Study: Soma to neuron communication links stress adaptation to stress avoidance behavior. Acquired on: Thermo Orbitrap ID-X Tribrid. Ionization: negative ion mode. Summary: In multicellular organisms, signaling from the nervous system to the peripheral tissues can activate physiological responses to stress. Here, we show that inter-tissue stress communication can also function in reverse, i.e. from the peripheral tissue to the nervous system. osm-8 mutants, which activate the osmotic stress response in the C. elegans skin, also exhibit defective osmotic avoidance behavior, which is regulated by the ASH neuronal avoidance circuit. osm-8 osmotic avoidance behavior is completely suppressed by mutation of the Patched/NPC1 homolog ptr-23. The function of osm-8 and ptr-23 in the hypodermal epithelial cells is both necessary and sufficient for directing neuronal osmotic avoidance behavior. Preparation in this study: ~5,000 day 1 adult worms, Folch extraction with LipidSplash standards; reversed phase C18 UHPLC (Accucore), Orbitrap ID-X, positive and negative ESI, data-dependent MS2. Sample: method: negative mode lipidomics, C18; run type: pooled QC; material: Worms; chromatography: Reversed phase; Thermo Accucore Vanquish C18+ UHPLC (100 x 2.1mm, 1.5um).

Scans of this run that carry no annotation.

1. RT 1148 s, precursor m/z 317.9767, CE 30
# mass,relative abundance
56.7360,30
59.0140,100
59.8096,27
99.0452,58
126.4404,30
235.9755,63
276.6717,28

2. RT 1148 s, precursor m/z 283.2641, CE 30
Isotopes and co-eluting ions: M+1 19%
# mass,relative abundance
201.0255,1
283.2641,100

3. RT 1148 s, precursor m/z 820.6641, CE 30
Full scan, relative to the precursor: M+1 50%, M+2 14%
# mass,relative abundance
141.0168,100
678.6385,4

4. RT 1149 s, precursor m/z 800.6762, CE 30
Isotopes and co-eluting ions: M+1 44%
# mass,relative abundance
121.0293,100
254.2492,4
365.3778,3
436.4184,4
660.6324,3
678.6415,80
679.6433,12

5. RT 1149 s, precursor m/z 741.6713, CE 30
# mass,relative abundance
253.2167,6
254.2204,4
281.2491,4
395.3955,4
396.3937,4
438.4315,9
439.4346,12
450.4273,5
451.4333,9
645.6332,6
663.6375,5
680.6481,12
681.6555,100
682.6596,7

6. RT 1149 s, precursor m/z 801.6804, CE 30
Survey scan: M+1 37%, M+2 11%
# mass,relative abundance
87.0041,4
117.9626,4
121.0294,100
122.0331,15
154.0275,5
225.0237,4
284.2614,5
564.3007,4
678.6404,10
679.6461,79
680.6462,6

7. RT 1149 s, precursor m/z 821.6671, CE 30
# mass,relative abundance
86.5077,7
141.0168,100
142.0208,18
352.2288,7

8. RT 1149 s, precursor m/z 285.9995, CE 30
# mass,relative abundance
59.0138,100
169.2119,17
222.1745,16
265.8580,20

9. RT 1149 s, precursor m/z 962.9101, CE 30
# mass,relative abundance
220.1345,4
264.1484,5
283.2631,7
365.3797,7
678.6411,100
679.6479,19
792.0095,5

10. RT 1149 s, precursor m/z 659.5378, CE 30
# mass,relative abundance
77.1174,70
112.3518,72
163.1935,80
235.6396,82
254.3443,90
360.4046,100
491.1196,77

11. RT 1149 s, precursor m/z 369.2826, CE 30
# mass,relative abundance
55.1367,15
59.0140,34
63.6537,16
96.2243,19
101.1813,17
113.7321,18
294.5894,21
303.2448,17
369.2835,100

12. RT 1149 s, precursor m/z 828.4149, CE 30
# mass,relative abundance
148.9532,32
253.2186,15
267.2325,100
281.2493,24
295.2643,55
318.0074,12
353.3425,20
381.3744,36
430.7489,13
515.1200,13

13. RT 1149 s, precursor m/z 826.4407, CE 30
# mass,relative abundance
87.0089,60
90.5291,43
143.3599,44
145.0512,100
178.2750,42
798.6376,53

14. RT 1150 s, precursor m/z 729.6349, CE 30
# mass,relative abundance
100.5426,39
242.7056,39
245.3797,37
268.2305,43
281.2491,100
602.2298,46

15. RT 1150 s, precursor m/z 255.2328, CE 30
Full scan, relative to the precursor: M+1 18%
# mass,relative abundance
173.0455,1
255.2327,100

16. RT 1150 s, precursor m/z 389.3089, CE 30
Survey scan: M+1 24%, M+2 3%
# mass,relative abundance
59.0138,100

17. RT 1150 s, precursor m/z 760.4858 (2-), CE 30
# mass,relative abundance
152.9961,25
277.2167,10
279.2325,51
281.2480,9
282.9061,5
303.2326,100
304.2367,22
305.2486,73
305.2891,6
306.2545,11
325.4028,4
439.2275,13
441.2410,11
678.6331,6

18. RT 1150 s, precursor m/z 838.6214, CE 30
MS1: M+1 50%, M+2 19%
# mass,relative abundance
97.0660,5
100.9335,100
157.0494,4
158.9752,73
159.0663,4

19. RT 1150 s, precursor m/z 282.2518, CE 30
# mass,relative abundance
60.4002,6
79.5193,6
105.1139,6
157.1216,6
282.2514,100

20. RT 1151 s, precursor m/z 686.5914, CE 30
# mass,relative abundance
95.3019,91
128.5396,92
179.5652,89
188.7504,98
223.9669,92
265.8511,92
311.3652,100

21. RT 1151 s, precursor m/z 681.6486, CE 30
# mass,relative abundance
253.2184,13
254.2216,7
395.4018,7
396.3961,10
420.4256,5
421.4226,5
437.4212,11
438.4311,18
439.4348,22
451.4349,18
587.2626,5
633.6296,7
645.6396,10
681.6562,100

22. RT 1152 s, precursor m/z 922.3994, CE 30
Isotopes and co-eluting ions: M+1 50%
# mass,relative abundance
100.9337,100
158.9759,48
352.7913,21
444.3354,23
712.3585,18
764.6659,22

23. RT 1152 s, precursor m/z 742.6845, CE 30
# mass,relative abundance
80.0333,12
281.2496,36
418.8781,11
439.4361,21
452.4485,14
459.4022,12
682.6595,100

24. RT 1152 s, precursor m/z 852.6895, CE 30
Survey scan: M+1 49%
# mass,relative abundance
141.0169,100
173.0457,20
710.6622,18
765.5804,12

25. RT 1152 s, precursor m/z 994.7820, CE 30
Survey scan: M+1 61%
# mass,relative abundance
267.2361,94
269.2494,28
279.2326,100
280.2351,30
281.2499,74
295.2661,32
303.2318,23
553.9677,20
710.6721,62
797.1499,20
849.1925,20
853.2741,20
994.7858,85

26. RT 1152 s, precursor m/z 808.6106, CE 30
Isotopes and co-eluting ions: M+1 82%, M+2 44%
# mass,relative abundance
100.9339,100
119.9690,21
141.9212,24
158.9762,53
177.8561,25
338.0521,24
358.0876,27

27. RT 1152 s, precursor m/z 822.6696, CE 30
# mass,relative abundance
141.0178,85
174.9669,67
267.1589,77
401.3158,68
415.7948,64
780.8425,100

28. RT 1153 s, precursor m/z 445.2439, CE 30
# mass,relative abundance
58.9261,21
59.0139,100
162.7076,18
205.4291,19
364.4238,21

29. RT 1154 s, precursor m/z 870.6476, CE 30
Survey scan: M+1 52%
# mass,relative abundance
100.9336,100
101.0736,13
158.0887,13
158.9759,66
351.2377,14

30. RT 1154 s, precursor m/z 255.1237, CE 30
# mass,relative abundance
173.0456,100
255.1253,42

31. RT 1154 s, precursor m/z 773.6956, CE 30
# mass,relative abundance
152.9957,24
303.2331,88
304.2361,19
305.2486,100
306.2527,18
439.2245,6
441.2430,7
713.6704,5

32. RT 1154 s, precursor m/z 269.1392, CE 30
# mass,relative abundance
269.1402,10
269.1778,18
269.2124,85
269.2496,100

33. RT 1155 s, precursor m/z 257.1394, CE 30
# mass,relative abundance
57.0346,43
87.0087,68
93.0197,28
124.8999,37
153.0926,50
257.1411,100

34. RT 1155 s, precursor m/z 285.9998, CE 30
# mass,relative abundance
59.0138,100

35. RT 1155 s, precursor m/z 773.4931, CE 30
# mass,relative abundance
152.9956,23
303.2330,99
304.2354,17
305.2487,100
306.2531,16
439.2270,6
441.2414,6
712.6740,3

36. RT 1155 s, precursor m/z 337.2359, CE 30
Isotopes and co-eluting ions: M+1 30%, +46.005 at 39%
# mass,relative abundance
59.0136,22
76.8714,16
228.2044,17
255.2324,100
274.9668,15
332.6632,15

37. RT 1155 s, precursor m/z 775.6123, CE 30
# mass,relative abundance
89.0028,19
137.9745,22
152.9960,34
294.9720,22
303.2338,75
304.2384,50
305.2476,85
306.2520,66
326.9407,23
495.8582,24
715.5939,100
716.6038,56

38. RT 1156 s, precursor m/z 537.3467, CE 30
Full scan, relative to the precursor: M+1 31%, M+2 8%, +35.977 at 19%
# mass,relative abundance
57.9623,32
59.0140,100
61.9884,36
466.5272,32
477.3270,62
495.2563,37

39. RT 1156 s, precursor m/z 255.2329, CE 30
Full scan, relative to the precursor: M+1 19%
# mass,relative abundance
173.0461,1
255.2327,100

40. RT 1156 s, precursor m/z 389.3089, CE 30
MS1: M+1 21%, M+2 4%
# mass,relative abundance
59.0138,100

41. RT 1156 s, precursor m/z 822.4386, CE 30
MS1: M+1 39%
# mass,relative abundance
165.0356,77
217.8499,72
263.0399,75
281.2479,100
333.2776,91

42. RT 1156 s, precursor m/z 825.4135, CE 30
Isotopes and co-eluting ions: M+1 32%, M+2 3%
# mass,relative abundance
110.0643,64
113.0208,66
139.3260,70
144.2003,59
650.6488,100

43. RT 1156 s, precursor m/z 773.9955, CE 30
# mass,relative abundance
152.9957,26
303.2329,80
304.2358,18
305.2484,100
306.2522,20
439.2255,5
441.2426,6

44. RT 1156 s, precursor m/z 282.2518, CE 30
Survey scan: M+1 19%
# mass,relative abundance
59.0139,9
86.0664,8
158.9517,7
201.0253,8
282.2520,100

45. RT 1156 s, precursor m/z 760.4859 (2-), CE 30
# mass,relative abundance
152.9959,26
277.1833,5
277.2190,18
279.2325,38
281.2488,17
303.2331,100
304.2366,12
305.2485,69
306.2521,17
439.2280,13
440.2276,6
1437.6837,6

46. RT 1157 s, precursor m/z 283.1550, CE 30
# mass,relative abundance
201.0258,100
283.1572,82

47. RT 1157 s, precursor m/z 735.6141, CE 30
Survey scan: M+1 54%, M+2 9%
# mass,relative abundance
195.1930,83
311.5114,100
351.7436,85

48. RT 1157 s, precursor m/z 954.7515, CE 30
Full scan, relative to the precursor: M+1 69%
# mass,relative abundance
170.1559,5
214.7915,5
241.2168,48
253.2173,44
255.2336,23
267.2326,100
267.2662,8
281.2485,26
712.5453,6
736.6297,6
954.7522,41

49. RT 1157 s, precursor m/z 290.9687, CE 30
# mass,relative abundance
59.0139,12
61.9883,100
70.4084,5
70.7683,7
82.7677,6
183.6220,8

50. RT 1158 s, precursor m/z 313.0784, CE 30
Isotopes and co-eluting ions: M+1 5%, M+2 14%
# mass,relative abundance
59.0139,7
74.9907,6
91.0219,100
297.0469,4

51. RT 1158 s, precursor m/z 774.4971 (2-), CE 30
# mass,relative abundance
152.9957,21
303.2327,79
303.2756,4
304.2367,37
305.2482,100
306.2517,37
307.2578,5
439.2253,10
440.2279,4
441.2403,9
442.2440,6

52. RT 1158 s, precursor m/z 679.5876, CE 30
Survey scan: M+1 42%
# mass,relative abundance
314.7578,100

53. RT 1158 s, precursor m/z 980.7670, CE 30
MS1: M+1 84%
# mass,relative abundance
114.1212,12
166.9382,12
175.9857,15
253.2168,100
255.2317,13
265.2170,12
267.2342,40
269.2489,24
279.2337,35
281.2484,96
282.2544,18
887.3024,13
980.7766,56

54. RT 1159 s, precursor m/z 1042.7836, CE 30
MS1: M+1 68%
# mass,relative abundance
168.1090,15
257.2286,38
283.2651,25
295.2648,41
300.7657,16
301.2175,100
301.2555,16
308.1153,13
950.1663,15
1042.7922,47

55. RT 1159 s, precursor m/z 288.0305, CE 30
# mass,relative abundance
59.0138,100
185.9628,6
203.9731,12
227.9730,15
228.9815,4

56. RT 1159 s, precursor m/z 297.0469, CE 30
# mass,relative abundance
80.8732,61
109.0396,62
121.0299,72
178.1978,66
269.2919,70
297.0500,100

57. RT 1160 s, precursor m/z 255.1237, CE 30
# mass,relative abundance
87.0086,100

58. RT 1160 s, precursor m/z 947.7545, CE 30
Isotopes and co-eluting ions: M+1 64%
# mass,relative abundance
105.3942,71
130.3268,76
131.9946,78
135.4434,72
163.8023,100
241.4138,71

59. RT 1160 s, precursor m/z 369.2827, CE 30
# mass,relative abundance
59.0138,64
99.0091,30
244.7664,20
277.8398,23
369.2871,100

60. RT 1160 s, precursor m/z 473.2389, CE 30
# mass,relative abundance
59.0140,100
68.8905,27
261.9404,35

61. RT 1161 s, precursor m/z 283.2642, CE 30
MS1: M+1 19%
# mass,relative abundance
201.0246,1
283.2642,100

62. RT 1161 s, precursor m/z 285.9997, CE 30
# mass,relative abundance
59.0137,100
66.8957,14
95.0103,14
122.8780,15

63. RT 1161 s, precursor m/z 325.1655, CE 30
# mass,relative abundance
131.0205,46
191.1516,54
325.1687,100

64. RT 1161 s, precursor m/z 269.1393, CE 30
# mass,relative abundance
143.0718,100

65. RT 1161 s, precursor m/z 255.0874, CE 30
# mass,relative abundance
173.0448,100

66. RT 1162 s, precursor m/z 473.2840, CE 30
# mass,relative abundance
54.0525,8
59.0138,33
143.0728,13
206.0156,9
338.1058,10
473.2820,100

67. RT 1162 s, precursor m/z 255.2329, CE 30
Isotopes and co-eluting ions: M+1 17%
# mass,relative abundance
173.0453,1
255.2327,100

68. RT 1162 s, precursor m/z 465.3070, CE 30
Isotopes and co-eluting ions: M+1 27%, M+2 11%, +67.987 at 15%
# mass,relative abundance
59.0138,100
61.9886,17
253.1627,7
405.2866,37

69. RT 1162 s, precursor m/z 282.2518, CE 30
# mass,relative abundance
53.2053,6
59.0139,13
141.6856,7
201.0254,10
282.2517,100

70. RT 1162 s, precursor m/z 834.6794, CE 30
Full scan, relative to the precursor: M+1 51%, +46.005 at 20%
# mass,relative abundance
97.1343,4
141.0167,100
144.1094,5
164.8604,4
421.0376,5
569.3741,4
690.6364,4
716.0630,4

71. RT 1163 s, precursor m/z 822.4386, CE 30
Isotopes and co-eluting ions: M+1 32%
# mass,relative abundance
86.3065,53
94.0713,48
100.9335,100
194.3679,45
361.5355,56

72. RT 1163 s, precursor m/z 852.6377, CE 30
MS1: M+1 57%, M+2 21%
# mass,relative abundance
97.0658,6
100.9335,100
158.9752,64
159.9760,4
169.0376,4
189.7931,4
344.9048,4

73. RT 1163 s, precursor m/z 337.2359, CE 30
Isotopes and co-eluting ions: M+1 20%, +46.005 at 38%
# mass,relative abundance
97.8194,16
99.2805,16
121.3134,16
126.7562,16
255.2022,22
255.2323,100

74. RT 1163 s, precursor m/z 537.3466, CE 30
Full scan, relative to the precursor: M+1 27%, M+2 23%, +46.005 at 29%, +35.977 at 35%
# mass,relative abundance
59.0140,100
225.9226,35
259.2404,41
280.3098,34

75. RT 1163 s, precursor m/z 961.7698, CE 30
# mass,relative abundance
125.8245,78
539.9402,100
585.9200,76

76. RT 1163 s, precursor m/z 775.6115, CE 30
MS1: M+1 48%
# mass,relative abundance
136.9576,14
162.1756,14
194.1131,13
202.8010,13
303.2346,23
304.2379,21
305.2489,38
307.2550,15
346.3335,14
524.5530,13
599.4333,13
715.5941,100
716.5918,31

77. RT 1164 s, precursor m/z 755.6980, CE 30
# mass,relative abundance
253.2180,11
254.2217,5
409.4132,5
410.4050,6
451.4347,5
452.4443,12
453.4517,16
464.4489,9
465.4501,14
659.6490,6
694.6720,9
695.6732,100
696.6754,7

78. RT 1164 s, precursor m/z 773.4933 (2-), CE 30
# mass,relative abundance
152.9964,15
303.2325,83
304.2372,11
305.2484,100
306.2529,12
439.2265,12
441.2426,10
442.2437,4
927.4457,4
1469.0251,4

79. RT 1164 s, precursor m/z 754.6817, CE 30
# mass,relative abundance
99.5652,68
283.4215,57
685.9105,59
697.6849,100
736.2373,62

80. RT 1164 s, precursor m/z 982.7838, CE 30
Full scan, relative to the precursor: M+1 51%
# mass,relative abundance
130.9509,11
255.2339,17
267.2339,59
269.2505,23
279.2341,62
280.2378,42
281.2458,48
295.2656,30
506.6184,10
516.8735,11
556.4803,12
982.7849,100

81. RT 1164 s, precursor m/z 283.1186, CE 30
# mass,relative abundance
282.2515,1
283.1978,1
283.2642,100

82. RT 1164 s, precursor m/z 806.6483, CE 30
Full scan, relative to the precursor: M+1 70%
# mass,relative abundance
94.3840,18
112.9854,100
183.6962,18
634.6326,18
659.3582,20

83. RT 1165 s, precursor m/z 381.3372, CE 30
# mass,relative abundance
61.9884,16
64.9624,15
121.0286,16
217.0023,30
381.3373,100

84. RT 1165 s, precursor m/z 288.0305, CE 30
# mass,relative abundance
59.0138,100
203.9729,15
227.9730,16
228.9805,4

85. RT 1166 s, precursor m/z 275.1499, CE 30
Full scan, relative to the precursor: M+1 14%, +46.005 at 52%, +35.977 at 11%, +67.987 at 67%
# mass,relative abundance
56.9402,28
59.0137,100
99.0458,36
270.8063,31
275.1524,78

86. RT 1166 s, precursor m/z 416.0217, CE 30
# mass,relative abundance
59.0138,100
143.0716,16
155.8848,14
267.8395,13

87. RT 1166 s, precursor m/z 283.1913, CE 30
# mass,relative abundance
283.1984,1
283.2642,100

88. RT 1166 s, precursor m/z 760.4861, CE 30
# mass,relative abundance
152.9958,34
266.8220,21
279.2342,33
303.2339,100
305.2507,65
308.1852,22
398.1382,23

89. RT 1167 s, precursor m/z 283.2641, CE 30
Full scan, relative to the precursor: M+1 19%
# mass,relative abundance
201.0236,1
283.2641,100

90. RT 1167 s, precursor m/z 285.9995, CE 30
# mass,relative abundance
59.0138,100
87.0082,20

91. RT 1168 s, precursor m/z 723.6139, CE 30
# mass,relative abundance
122.1049,19
204.0565,19
250.1153,19
420.4234,25
421.4238,21
662.6486,30
663.6519,100
